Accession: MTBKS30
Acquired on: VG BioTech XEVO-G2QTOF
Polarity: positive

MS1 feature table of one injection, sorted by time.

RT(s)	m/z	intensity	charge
582	149.928	2.0e2	-
582	224.160	1.5e2	-
582	190.957	1.2e2	-
583	224.166	1.9e2	-
583	281.245	1.7e2	-
583	449.109	1.5e2	-
583	158.958	1.3e2	-
583	255.232	2.8e2	-
583	186.983	2.4e2	-
583	171.150	1.7e2	-
583	141.983	2.7e2	-
583	223.990	2.3e2	-
583	156.990	1.2e2	-
583	284.916	1.1e2	-
584	355.102	1.8e2	-
584	223.987	1.8e2	-
584	256.918	1.3e2	-
584	158.962	1.5e2	-
584	188.957	1.7e2	-
584	109.520	1.2e2	-
584	110.019	2.2e2	-
585	91.501	3.1e2	-
585	147.929	1.2e2	-
585	251.138	1.1e2	-
585	223.994	1.7e2	-
585	132.530	1.3e2	-
585	255.234	2.3e2	-
585	153.127	1.5e2	-
587	381.082	1.8e2	-
587	91.506	2.2e2	-
587	449.105	1.6e2	-
587	156.990	1.6e2	-
587	128.105	1.5e2	-
588	182.959	1.7e2	-
588	94.045	2.0e2	-
588	284.912	1.7e2	-
588	255.231	3.0e2	-
588	220.539	1.2e2	-
589	131.533	2.5e2	-
589	151.033	1.7e2	-
589	102.033	1.1e2	-
589	190.958	1.5e2	-
589	91.502	2.6e2	-
589	141.977	2.0e2	-
589	160.099	1.4e2	-
589	114.017	1.3e2	-
589	454.289	2.2e2	-
590	148.061	1.6e2	-
590	132.534	1.1e2	-
590	171.149	2.0e2	-
590	182.960	1.7e2	-
590	143.956	1.3e2	-
590	160.094	1.3e2	-
590	223.989	2.7e2	-
590	195.993	1.3e2	-
590	284.909	1.2e2	-
590	109.521	1.1e2	-
591	449.107	2.0e2	-
591	165.982	1.1e2	-
591	130.049	2.8e2	-
591	281.251	1.9e2	-
591	101.071	1.6e2	-
591	160.100	1.4e2	-
591	153.125	1.2e2	-
591	185.990	1.2e2	-
591	163.042	3.1e2	-
591	224.163	2.7e2	-
591	186.979	4.1e2	-
592	255.235	2.4e2	-
592	158.962	1.7e2	-
592	176.090	1.6e2	-
592	158.987	1.2e2	-
593	449.114	1.5e2	-
593	224.168	1.3e2	-
593	153.128	1.6e2	-
593	147.931	1.3e2	-
593	91.006	1.2e2	-
594	141.985	2.0e2	-
594	355.104	2.1e2	-
594	156.989	1.8e2	-
594	190.958	1.3e2	-
594	160.096	1.5e2	-
595	190.954	1.2e2	-
595	112.521	2.1e2	-
595	353.088	1.3e2	-
595	279.237	1.3e2	-
595	163.034	2.2e2	-
595	147.933	1.7e2	-
595	132.531	1.5e2	-
595	151.038	1.1e2	-
595	128.105	1.8e2	-
595	176.092	1.4e2	-
595	186.983	2.9e2	-
596	279.220	1.9e2	-
596	224.163	1.5e2	-
596	154.963	1.4e2	-
596	267.271	1.3e2	-
597	223.987	2.8e2	-
597	141.982	2.6e2	-
597	102.034	2.0e2	-
597	283.260	1.8e2	-
597	297.243	1.6e2	-
597	255.236	1.5e2	-
597	153.128	1.5e2	-
597	190.960	1.3e2	-
597	355.096	1.2e2	-
598	256.918	1.4e2	-
598	101.073	1.3e2	-
598	255.232	1.3e2	-
598	165.985	1.4e2	-
598	140.994	1.8e2	-
598	279.233	1.8e2	-
599	163.038	4.0e2	-
599	90.500	1.8e2	-
599	160.984	1.2e2	-
599	113.016	3.6e2	-
599	190.955	1.4e2	-
599	283.265	1.9e2	-
599	148.059	1.6e2	-
599	255.229	2.7e2	-
599	223.988	2.0e2	-
600	393.061	1.2e2	-
600	381.079	1.2e2	-
600	449.094	1.1e2	-
600	91.502	2.7e2	-
600	186.960	1.4e2	-
600	188.953	1.2e2	-
600	130.047	1.2e2	-
601	114.015	1.3e2	-
601	255.235	1.6e2	-
601	147.930	1.4e2	-
601	224.168	1.8e2	-
601	128.106	1.6e2	-
601	251.140	1.4e2	-
601	190.955	1.1e2	-
602	182.960	1.7e2	-
602	165.987	1.2e2	-
602	284.914	1.9e2	-
602	286.905	1.7e2	-
602	101.071	1.7e2	-
603	195.991	2.7e2	-
603	355.102	1.5e2	-
603	182.963	2.3e2	-
603	283.260	2.1e2	-
603	151.036	2.0e2	-
603	156.990	1.8e2	-
604	99.511	1.3e2	-
604	284.906	2.2e2	-
604	148.060	2.2e2	-
604	132.531	1.6e2	-
604	190.959	1.4e2	-
604	186.982	3.8e2	-
604	110.020	1.7e2	-
604	109.518	1.2e2	-
604	92.502	1.2e2	-
605	131.533	2.7e2	-
605	283.267	2.2e2	-
605	149.930	1.8e2	-
605	94.044	2.3e2	-
605	297.082	1.3e2	-
605	355.095	1.5e2	-
605	281.245	1.4e2	-
605	147.927	1.7e2	-
605	102.032	1.5e2	-
605	101.069	1.1e2	-
606	205.086	2.8e2	-
606	91.504	2.6e2	-
606	85.075	1.3e2	-
606	279.156	3.2e2	-
606	283.258	2.6e2	-
606	99.512	1.5e2	-
606	130.046	1.1e2	-
608	141.982	2.6e2	-
608	101.073	1.5e2	-
608	297.240	1.5e2	-
608	281.248	1.5e2	-
608	185.984	1.3e2	-
608	176.091	1.5e2	-
608	256.916	1.5e2	-
609	279.228	1.9e2	-
609	132.530	1.4e2	-
609	130.052	2.0e2	-
609	128.107	2.0e2	-
609	147.931	1.7e2	-
609	127.039	1.1e2	-
610	176.088	1.7e2	-
610	156.991	2.3e2	-
610	171.146	1.2e2	-
610	188.955	2.2e2	-
610	284.913	1.8e2	-
610	223.993	1.7e2	-
610	190.956	1.3e2	-
611	149.026	2.4e2	-
611	151.034	1.4e2	-
611	224.164	2.7e2	-
611	95.041	1.2e2	-
611	109.523	1.2e2	-
611	163.037	3.9e2	-
611	255.227	1.3e2	-
611	160.092	1.2e2	-
